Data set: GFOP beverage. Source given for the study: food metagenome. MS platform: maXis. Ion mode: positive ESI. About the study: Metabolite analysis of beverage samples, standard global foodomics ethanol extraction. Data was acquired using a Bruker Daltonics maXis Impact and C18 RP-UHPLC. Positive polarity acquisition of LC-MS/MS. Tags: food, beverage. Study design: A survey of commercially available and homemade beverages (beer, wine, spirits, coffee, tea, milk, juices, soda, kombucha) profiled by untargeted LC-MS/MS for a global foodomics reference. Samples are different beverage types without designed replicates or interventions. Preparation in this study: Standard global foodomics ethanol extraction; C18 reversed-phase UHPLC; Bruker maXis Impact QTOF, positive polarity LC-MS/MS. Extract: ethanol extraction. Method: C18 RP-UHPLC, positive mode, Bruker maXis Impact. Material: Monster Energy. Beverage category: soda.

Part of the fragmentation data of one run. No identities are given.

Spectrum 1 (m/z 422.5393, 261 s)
{"ions": [[131.0010,100],[333.0665,72],[149.0112,62],[202.1072,36],[385.0512,30],[123.1168,28],[167.0247,26],[373.9691,17]]}

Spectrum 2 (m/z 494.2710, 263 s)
{"ions": [[494.2694,100],[202.1060,14],[491.7625,11],[491.2539,9],[123.1149,7],[285.1865,6]]}

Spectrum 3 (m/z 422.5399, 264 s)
{"ions": [[131.0024,100],[149.0127,88],[167.0232,39],[202.1082,33],[143.0903,21],[58.9617,21],[123.1192,19],[112.9909,18]]}

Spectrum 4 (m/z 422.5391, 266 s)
{"ions": [[149.0111,100],[131.0014,93],[167.0244,34],[216.1252,23],[202.1078,23],[100.9903,16],[377.0189,16],[98.9763,16],[324.2192,16],[58.9641,15],[164.9833,15],[203.0571,14]]}

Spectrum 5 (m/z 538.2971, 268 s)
{"ions": [[538.2962,100],[193.0442,11],[448.5270,8],[457.5291,7],[133.0835,5],[535.7929,5],[195.0885,4],[449.0199,4],[144.0765,4]]}

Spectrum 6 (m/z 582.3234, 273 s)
{"ions": [[582.3237,100],[558.0168,9],[580.3080,5],[579.8045,5],[133.0834,4]]}

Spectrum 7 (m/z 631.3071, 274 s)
{"ions": [[373.1980,100],[631.3071,40],[202.1076,25],[374.2010,20],[326.1946,18],[123.1165,16],[260.1122,12],[125.0955,12],[333.1683,9],[399.2089,8],[203.1125,6],[107.0852,5],[327.2029,5],[124.1208,5],[81.0713,3],[162.0747,3],[375.2150,3]]}

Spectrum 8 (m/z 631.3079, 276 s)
{"ions": [[260.1137,100],[631.3054,20],[123.1175,13],[261.1192,12],[203.0566,8],[286.1277,6],[373.1953,4],[202.1069,4],[342.1996,3],[221.0887,3],[125.0975,3]]}

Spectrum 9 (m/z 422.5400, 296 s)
{"ions": [[149.0109,100],[131.0011,84],[167.0216,51],[123.1173,22],[415.9672,19],[331.9558,17],[393.9726,16]]}

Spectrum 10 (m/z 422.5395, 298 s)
{"ions": [[131.0019,100],[149.0110,71],[167.0225,27],[351.9605,15],[98.9745,14],[393.9705,11],[331.9552,10]]}

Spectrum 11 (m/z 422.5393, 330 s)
{"ions": [[131.0011,100],[167.0226,53],[149.0122,46],[102.0914,45],[123.1161,44],[351.9612,18],[128.1061,16],[112.9915,16]]}

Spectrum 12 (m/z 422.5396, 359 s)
{"ions": [[131.0033,100],[149.0124,88],[167.0242,40],[186.9657,21],[393.9650,18],[415.9707,15],[100.9894,14],[254.9256,13]]}

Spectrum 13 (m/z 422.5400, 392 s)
{"ions": [[131.0014,100],[149.0136,66],[365.1045,49],[203.0524,44],[167.0226,33],[112.9944,28]]}

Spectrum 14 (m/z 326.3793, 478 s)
{"ions": [[326.3795,100],[186.2220,17]]}

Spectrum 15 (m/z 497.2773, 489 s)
{"ions": [[497.2809,100],[441.2182,15],[442.2128,6]]}

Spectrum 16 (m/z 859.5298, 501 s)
{"ions": [[599.5040,100],[600.5076,48],[601.5182,32],[263.2375,11],[283.0210,11],[337.2766,9],[602.5236,8],[109.1019,4],[123.1175,4],[149.1346,4],[857.5154,3],[95.0870,3],[264.2361,3],[365.1042,3],[135.1178,3],[338.2779,2],[161.1326,2],[137.1304,2],[175.1508,2],[245.2305,2],[163.1502,2]]}

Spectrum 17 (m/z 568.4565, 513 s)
{"ions": [[368.3528,100],[310.3106,34],[311.2966,32],[568.4568,31],[282.2794,29],[369.3549,25],[123.1181,22],[327.3341,8],[299.3064,8],[309.3222,7],[312.2965,6],[283.2844,6],[328.3262,6],[281.2966,4],[365.1007,4],[394.3740,4],[370.3595,4],[566.5707,4]]}

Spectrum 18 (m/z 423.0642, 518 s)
{"ions": [[203.0522,100],[365.1027,84],[171.1381,37],[185.0420,35]]}

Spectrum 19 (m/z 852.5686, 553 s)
{"ions": [[283.0192,100],[575.5037,61],[576.5071,20],[597.4847,9],[577.5107,4],[239.2393,4],[263.2366,3],[284.0213,2]]}

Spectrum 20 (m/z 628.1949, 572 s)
{"ions": [[355.0706,100],[299.0621,57],[223.0640,56],[285.0090,42],[356.0711,37],[359.0298,27],[225.0442,23],[371.1034,18],[357.0722,17],[224.0646,17],[281.0504,16],[300.0657,13],[372.1018,11],[286.0115,11],[167.0549,10],[429.0885,9],[361.0276,8],[73.0493,8],[373.0930,8],[625.0296,7],[301.0581,7],[266.9985,7],[297.0822,7],[149.0439,6],[341.0160,5],[358.0632,5],[360.0300,4],[226.0446,3]]}

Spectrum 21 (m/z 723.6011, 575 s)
{"ions": [[723.6011,100]]}

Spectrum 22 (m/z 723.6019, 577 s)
{"ions": [[723.6005,100],[623.5045,4],[601.5151,2],[624.5110,2],[721.4848,2],[602.5218,1],[720.4611,1],[579.5226,1],[577.5115,1],[120.9638,1],[600.5159,1],[622.5023,1],[721.5908,1]]}

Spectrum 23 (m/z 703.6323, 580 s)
{"ions": [[703.6327,100],[384.3275,41],[401.3506,17],[184.0748,16],[602.5184,11],[385.3324,10],[682.5973,10],[402.3573,10],[665.5989,9],[105.0710,5],[355.3028,5],[365.1065,5],[418.3528,5],[666.6000,5],[131.0873,4],[683.6027,3],[417.3481,3],[603.5281,3],[356.3077,2],[117.0707,2],[400.3253,2],[155.0112,2],[106.0730,2],[339.2947,2],[367.3000,2],[667.6063,1]]}

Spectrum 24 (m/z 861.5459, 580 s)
{"ions": [[601.5197,100],[283.0187,58],[602.5229,44],[603.5292,16],[859.5256,10],[858.5214,8],[284.0253,6],[577.5173,5],[604.5378,5],[265.2513,4],[263.2374,4],[576.5076,4],[575.5015,4],[337.2749,4],[339.2892,4],[109.1012,3],[135.1166,2],[95.0853,2],[857.5162,2],[285.0258,2],[598.4884,2],[578.5203,2]]}

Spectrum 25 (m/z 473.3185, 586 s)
{"ions": [[361.1918,100],[305.1314,57],[249.0660,32],[362.1963,23],[417.2550,21],[306.1337,19],[418.2623,9],[363.2023,7],[250.0701,4],[473.3130,4],[173.0369,4]]}

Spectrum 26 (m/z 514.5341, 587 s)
{"ions": [[514.5370,100],[422.4738,55],[240.2679,40],[423.4783,16],[91.0553,6]]}

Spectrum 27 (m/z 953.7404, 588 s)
{"ions": [[953.7406,100],[184.0736,15],[353.2314,7],[782.5721,5],[671.4881,5],[673.5027,3],[951.7131,3],[804.5557,3],[602.5397,2],[601.5136,2],[354.2396,2],[805.5343,2],[185.0803,2],[783.5841,2],[339.2887,2]]}

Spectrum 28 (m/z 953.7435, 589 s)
{"ions": [[953.7423,100],[184.0737,24],[353.2355,8],[782.5743,5],[783.5702,5],[602.5198,5],[673.5031,4],[601.5154,4],[951.7231,4],[674.5024,4],[603.5347,4],[305.9802,3],[671.4940,3],[354.2344,2],[672.4918,2],[575.4988,2],[784.5922,2],[804.5466,2],[745.4873,2],[786.4921,2]]}

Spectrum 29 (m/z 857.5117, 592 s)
{"ions": [[601.5201,100],[283.0195,47],[602.5228,28],[857.5175,10],[575.5056,7],[263.2383,6],[603.5339,6],[265.2532,5],[577.5213,4],[576.5073,3],[339.2918,3],[337.2753,3],[284.0234,3],[109.1016,2],[597.4846,2],[123.1178,2],[95.0864,2]]}

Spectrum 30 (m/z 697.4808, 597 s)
{"ions": [[599.5047,100],[601.5190,68],[600.5078,43],[263.2367,27],[337.2740,25],[602.5203,22],[109.0993,14],[95.0866,11],[155.0108,10],[245.2278,9],[264.2404,8],[265.2551,8],[339.2910,7],[81.0718,7],[137.1315,7],[123.1144,6],[338.2786,6],[401.3522,6],[121.0982,6],[135.1186,5],[597.4817,5],[384.3261,5],[147.1182,5],[319.2671,4],[695.4503,4],[247.2417,4],[340.2928,3],[133.1020,3]]}
